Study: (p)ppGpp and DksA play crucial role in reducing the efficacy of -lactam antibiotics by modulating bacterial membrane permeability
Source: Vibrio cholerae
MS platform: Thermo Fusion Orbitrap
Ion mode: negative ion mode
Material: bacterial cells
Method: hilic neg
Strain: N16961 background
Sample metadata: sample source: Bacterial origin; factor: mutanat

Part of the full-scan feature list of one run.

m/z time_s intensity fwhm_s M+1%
305.082 7 1.9e4 9 -
192.863 7 4.8e3 46 -
232.976 8 4.0e4 46 -
213.056 10 1.3e4 9 -
220.853 10 1.2e4 44 -
262.848 10 5.5e3 46 -
158.847 12 1.2e4 39 -
186.884 12 5.3e3 23 -
187.861 14 5.2e3 21 -
218.960 17 8.2e3 48 -
222.850 17 7.5e3 46 -
460.761 17 6.4e3 21 -
294.924 17 6.3e3 37 -
161.842 17 6.3e3 37 -
184.886 19 6.9e3 43 -
954.164 21 4.8e3 18 -
222.827 23 5.1e3 14 -
562.484 24 4.9e3 16 -
450.611 26 6.3e3 34 -
514.636 26 6.0e3 43 -
164.839 28 1.1e4 19 -
453.229 28 5.8e3 18 -
482.808 30 5.6e3 30 -
266.835 30 5.0e3 21 -
316.882 31 6.0e3 25 -
458.763 31 5.5e3 44 -
509.578 31 5.0e3 35 -
417.323 31 4.9e3 25 -
102.957 33 5.2e4 27 -
344.931 33 5.1e3 27 -
768.308 33 5.0e3 27 -
212.921 35 6.0e3 32 -
778.290 35 5.1e3 27 -
238.994 37 6.0e3 43 -
424.729 37 5.6e3 32 -
243.006 39 5.6e3 16 -
167.071 39 5.3e3 16 -
352.945 40 5.2e3 9 -
508.690 40 5.0e3 27 -
756.328 42 5.5e3 25 -
750.337 42 4.9e3 18 -
462.597 42 4.9e3 18 -
453.229 42 4.8e3 12 -
448.735 46 6.5e3 35 -
328.749 46 6.0e3 7 -
165.022 46 6.0e3 19 -
155.002 47 4.5e4 50 -
468.248 47 6.3e3 7 -
177.903 47 6.1e3 11 -
336.781 47 5.6e3 28 -
296.883 47 4.9e3 43 -
115.921 51 1.4e4 11 -
118.918 51 1.3e4 12 -
143.915 51 1.0e4 14 -
194.906 51 1.0e4 7 -
114.934 51 7.2e3 7 -
255.822 53 4.4e4 7 -
257.819 53 4.3e4 7 -
285.117 53 2.5e4 7 -
164.839 53 8.9e3 18 -
337.206 54 4.2e4 7 -
349.109 54 4.1e4 7 -
748.174 54 3.9e4 11 52
266.148 54 3.7e4 7 -
153.868 54 2.3e4 11 -
381.232 54 2.1e4 7 -
367.231 54 2.0e4 7 -
659.466 54 1.8e4 7 44
489.278 54 1.2e4 7 -
383.143 54 1.2e4 7 -
369.127 54 7.7e3 7 -
416.133 54 6.7e3 7 -
385.101 56 5.1e4 9 17
283.138 56 3.8e4 7 -
651.376 56 3.8e4 7 -
665.392 56 3.2e4 7 -
371.086 56 2.6e4 7 -
393.172 56 1.9e4 7 -
407.188 56 1.6e4 7 -
689.332 56 1.6e4 7 -
381.114 56 1.5e4 7 -
283.111 56 1.5e4 7 -
675.316 56 1.4e4 7 -
379.156 56 1.2e4 7 -
183.012 56 1.0e4 7 -
135.895 56 9.7e3 9 -
295.138 58 4.5e4 7 -
307.159 58 4.0e4 7 -
241.824 58 3.8e4 14 -
281.143 58 3.5e4 7 -
321.174 58 3.3e4 7 -
269.131 58 2.7e4 9 -
297.117 58 1.2e4 7 -
285.134 58 1.2e4 7 -
751.171 58 8.7e3 9 -
190.884 58 6.5e3 7 -
324.841 58 5.3e3 7 -
248.080 60 5.5e4 7 -
313.148 60 5.0e4 7 -
206.855 60 3.7e4 7 -
817.465 60 2.6e4 7 -
183.848 60 2.6e4 9 -
180.879 60 2.3e4 11 -
421.156 60 1.8e4 12 -
185.845 60 1.8e4 9 -
355.159 60 1.8e4 9 -
269.085 60 9.9e3 7 -
283.101 60 9.6e3 9 -
255.070 60 7.0e3 7 -
325.111 60 5.9e3 7 -
311.296 62 4.7e4 7 -
131.908 62 3.9e4 7 -
341.143 62 1.8e4 11 -
133.905 62 1.3e4 7 -
146.908 62 9.9e3 12 -
241.145 63 2.4e4 9 -
279.233 63 1.9e4 9 -
213.023 63 1.7e4 7 -
343.158 63 8.4e3 7 -
372.276 65 5.8e4 5 -
337.179 65 5.2e4 7 -
305.189 65 4.1e4 7 -
367.189 65 3.7e4 5 -
447.134 65 3.5e4 7 -
277.166 65 3.0e4 7 -
449.150 65 2.9e4 7 -
378.081 65 2.3e4 7 -
435.225 65 2.3e4 7 -
207.139 65 1.5e4 9 -
492.181 65 8.4e3 9 -
195.139 67 5.0e4 7 -
171.012 67 4.7e4 7 -
185.155 67 4.4e4 11 -
225.025 67 2.8e4 7 -
283.228 67 2.1e4 7 -
93.034 67 1.2e4 14 -
403.189 69 4.9e4 7 -
239.165 69 3.5e4 7 -
224.028 69 3.4e4 9 -
124.991 69 3.0e4 7 -
227.165 69 2.4e4 9 -
255.197 69 2.2e4 7 -
311.223 69 2.0e4 11 -
287.223 69 1.9e4 11 -
311.187 69 1.9e4 7 -
193.087 69 1.5e4 7 -
277.145 69 1.5e4 9 -
260.761 69 8.9e3 14 -
169.123 70 5.5e4 7 -
158.061 70 5.3e4 9 -
163.040 70 5.1e4 7 -
395.244 70 4.9e4 9 -
167.038 70 3.7e4 5 -
126.017 70 3.6e4 11 -
225.150 70 2.6e4 9 -
220.814 70 2.5e4 9 -
218.817 70 2.5e4 11 -
169.087 70 2.4e4 7 -
543.224 70 2.2e4 7 -
283.192 70 1.0e4 7 -
209.155 72 5.6e4 7 -
505.208 72 5.5e4 7 -
137.918 72 3.9e4 7 -
313.239 72 3.2e4 11 -
155.071 72 2.7e4 9 -
145.950 72 2.7e4 11 -
545.240 72 2.1e4 7 -
110.958 72 2.0e4 7 -
177.092 72 1.9e4 11 -
285.783 72 1.8e4 7 -
99.045 72 1.8e4 12 -
155.108 72 1.6e4 7 -
315.145 72 1.2e4 9 -
373.187 72 1.2e4 12 -
164.072 72 9.4e3 25 -
146.025 74 5.4e4 7 -
317.161 74 3.5e4 7 -
113.061 74 2.8e4 9 -
285.207 74 2.6e4 9 -
199.134 74 2.3e4 7 -
121.944 74 2.1e4 12 -
71.014 74 2.1e4 18 -
112.988 74 2.1e4 27 -
141.092 74 1.8e4 9 -
136.040 74 1.6e4 9 -
329.161 74 1.3e4 9 -
177.056 76 3.4e4 7 -
167.046 76 3.1e4 5 -
185.118 76 2.4e4 9 -
257.176 76 2.1e4 7 -
331.176 76 1.8e4 9 -
185.082 76 1.8e4 9 -
164.035 76 1.4e4 9 -
85.029 76 1.3e4 16 -
227.129 76 1.1e4 12 -
371.208 76 1.0e4 7 -
159.066 76 9.0e3 27 -
359.171 76 8.5e3 7 -
116.072 76 7.7e3 28 -
241.073 77 5.4e4 7 -
227.013 77 5.4e4 5 -
386.266 77 5.3e4 5 -
364.271 77 5.2e4 5 -
126.002 77 5.1e4 5 -
172.007 77 4.7e4 5 -
649.713 77 4.5e4 7 60
313.120 77 4.5e4 5 -
243.160 77 3.8e4 5 -
238.072 77 3.4e4 7 -
199.109 77 3.0e4 5 -
327.229 77 2.9e4 5 -
157.087 77 2.9e4 27 -
342.240 77 2.8e4 7 -
313.129 77 2.6e4 9 -
259.155 77 1.9e4 7 -
543.365 77 1.9e4 5 -
407.221 77 1.9e4 7 -
335.108 77 1.9e4 5 -
261.134 77 1.8e4 7 -
199.098 77 1.7e4 9 -
194.997 77 1.7e4 9 -
196.062 77 1.3e4 9 -
173.118 77 1.3e4 9 -
405.214 77 1.2e4 9 -
187.098 77 1.1e4 25 -
155.874 77 1.1e4 18 -
127.076 77 8.5e3 16 -
287.150 77 7.8e3 9 -
737.519 79 5.6e4 7 -
172.098 79 4.7e4 5 -
127.040 79 4.4e4 9 -
826.559 79 4.0e4 7 -
740.493 79 3.9e4 7 -
497.335 79 3.7e4 12 36
759.421 79 3.4e4 5 -
757.424 79 2.8e4 5 -
224.166 79 2.6e4 7 -
610.419 79 2.5e4 9 -
314.209 79 2.3e4 11 -
140.986 79 2.0e4 16 -
187.025 79 1.8e4 12 -
500.658 79 1.8e4 7 -
723.503 79 1.5e4 5 -
157.050 79 1.4e4 18 -
106.041 79 9.6e3 28 -
130.087 79 8.3e3 34 -
391.021 79 7.3e3 28 -
248.973 79 6.5e3 30 -
232.975 81 4.6e4 18 -
117.056 81 4.0e4 12 -
202.987 81 3.5e4 16 -
419.243 81 1.1e4 9 -
236.971 81 1.0e4 14 -
187.010 81 9.1e3 11 -
344.219 81 7.0e3 16 -
494.335 81 5.8e3 9 -
201.026 83 3.4e4 16 -
338.245 83 2.8e4 11 -
306.159 83 1.6e4 14 -
451.329 83 1.4e4 9 -
152.851 83 1.2e4 14 -
154.849 83 1.0e4 12 -
160.941 83 8.0e3 7 -
381.251 83 6.6e3 9 -
234.976 85 2.9e4 16 -
116.972 85 2.8e4 21 -
95.025 85 2.5e4 12 -
143.915 85 2.4e4 11 -
231.950 85 2.3e4 7 -
102.957 85 2.1e4 14 -
569.265 85 2.1e4 12 -
342.088 85 1.9e4 11 -
99.926 85 1.5e4 57 -
456.181 85 1.4e4 7 -
584.193 85 1.2e4 14 -
290.841 85 1.0e4 9 -
300.869 85 8.6e3 7 -
571.255 85 8.3e3 9 -
218.960 85 7.7e3 12 -
227.005 85 7.5e3 34 -
108.021 85 7.2e3 16 -
292.838 85 7.2e3 9 -
158.082 85 6.5e3 14 -
138.875 85 5.9e3 11 -
596.404 85 5.8e3 7 -
338.930 85 5.0e3 9 -
132.946 86 5.4e4 21 -
285.182 86 5.4e4 14 16
134.047 86 4.8e4 18 -
356.104 86 3.9e4 14 19
162.078 86 3.5e4 12 -
340.126 86 3.1e4 11 -
271.167 86 2.9e4 16 -
179.038 86 2.8e4 14 -
296.082 86 2.3e4 14 -
174.023 86 1.9e4 18 -
120.928 86 1.7e4 37 -
133.050 86 1.5e4 11 -
375.219 86 1.1e4 11 -
118.969 86 9.6e3 18 -
233.034 86 8.6e3 12 -
298.757 86 8.6e3 9 -
225.161 86 8.5e3 9 -
124.040 86 7.2e3 20 -
104.954 86 6.7e3 9 -
225.044 86 6.6e3 11 -
88.040 86 6.6e3 20 -
388.664 86 6.6e3 9 -
167.877 86 6.3e3 11 -
317.099 88 3.5e4 11 -
91.003 88 2.3e4 16 -
294.121 88 2.1e4 12 -
138.056 88 1.3e4 32 -
303.084 88 1.2e4 9 -
215.015 88 9.2e3 23 -
257.078 88 8.6e3 12 -
268.793 88 7.5e3 7 -
282.809 88 7.3e3 9 -
185.155 88 5.9e3 20 -
259.816 90 5.1e4 5 -
96.970 90 4.8e4 16 -
688.383 90 1.8e4 9 -
614.451 90 1.8e4 7 -
98.967 90 1.7e4 14 -
692.378 90 1.5e4 9 -
544.513 90 1.3e4 7 -
320.074 90 9.3e3 7 -
88.004 90 8.6e3 34 -
161.045 90 7.0e3 16 -
114.019 90 6.6e3 25 -
93.034 90 6.2e3 14 -
406.630 92 5.4e4 9 -
408.627 92 5.3e4 9 -
318.720 92 5.0e4 9 -
482.560 92 4.7e4 7 -
480.562 92 4.2e4 9 -
336.692 92 4.1e4 9 -
242.790 92 4.0e4 7 -
484.557 92 3.8e4 7 -
314.726 92 3.5e4 9 -
556.492 92 3.1e4 9 -
96.922 92 3.0e4 20 -
240.793 92 2.9e4 9 -
392.653 92 2.9e4 9 -
241.083 92 2.8e4 14 -
410.624 92 2.8e4 9 -
466.585 92 2.7e4 9 -
390.656 92 2.6e4 7 -
464.588 92 2.6e4 9 -
155.911 92 2.6e4 5 -
540.518 92 2.3e4 9 -
404.632 92 2.3e4 7 -
262.759 92 2.3e4 9 -
241.120 92 2.2e4 9 -
542.515 92 2.2e4 9 -
158.847 92 2.1e4 9 -
554.495 92 2.1e4 9 -
166.860 92 2.1e4 12 -
558.489 92 2.1e4 11 -
176.039 92 2.0e4 18 -
486.554 92 2.0e4 7 -
168.857 92 2.0e4 11 -
320.717 92 2.0e4 9 -
468.583 92 2.0e4 7 -
538.521 92 2.0e4 9 -
690.381 92 2.0e4 9 -
244.788 92 1.8e4 7 -
257.114 92 1.8e4 11 -
117.929 92 1.7e4 18 -
300.749 92 1.6e4 9 -
478.565 92 1.5e4 9 -
706.354 92 1.5e4 7 -
503.301 92 1.4e4 21 -
128.999 92 1.4e4 5 -
630.425 92 1.4e4 9 -
616.448 92 1.3e4 7 -
301.104 92 1.2e4 14 -
632.422 92 1.2e4 11 -
390.217 92 1.2e4 35 -
704.358 92 1.2e4 11 -
201.040 92 1.1e4 21 -
298.752 92 1.1e4 7 -
708.352 92 1.1e4 7 -
462.592 92 1.0e4 7 -
177.040 92 9.8e3 30 -
764.314 92 8.9e3 9 -
215.023 92 8.2e3 9 -
405.228 92 8.1e3 7 -
616.385 92 7.7e3 14 -
168.914 92 7.2e3 20 -
166.833 92 7.0e3 7 -
114.056 92 6.8e3 12 -
158.127 92 5.3e3 12 -
130.889 93 5.1e4 11 -
194.906 93 5.1e4 5 -
128.892 93 4.8e4 11 -
115.921 93 4.3e4 7 -
132.900 93 4.1e4 14 -
222.968 93 3.9e4 14 -
137.892 93 3.4e4 14 -
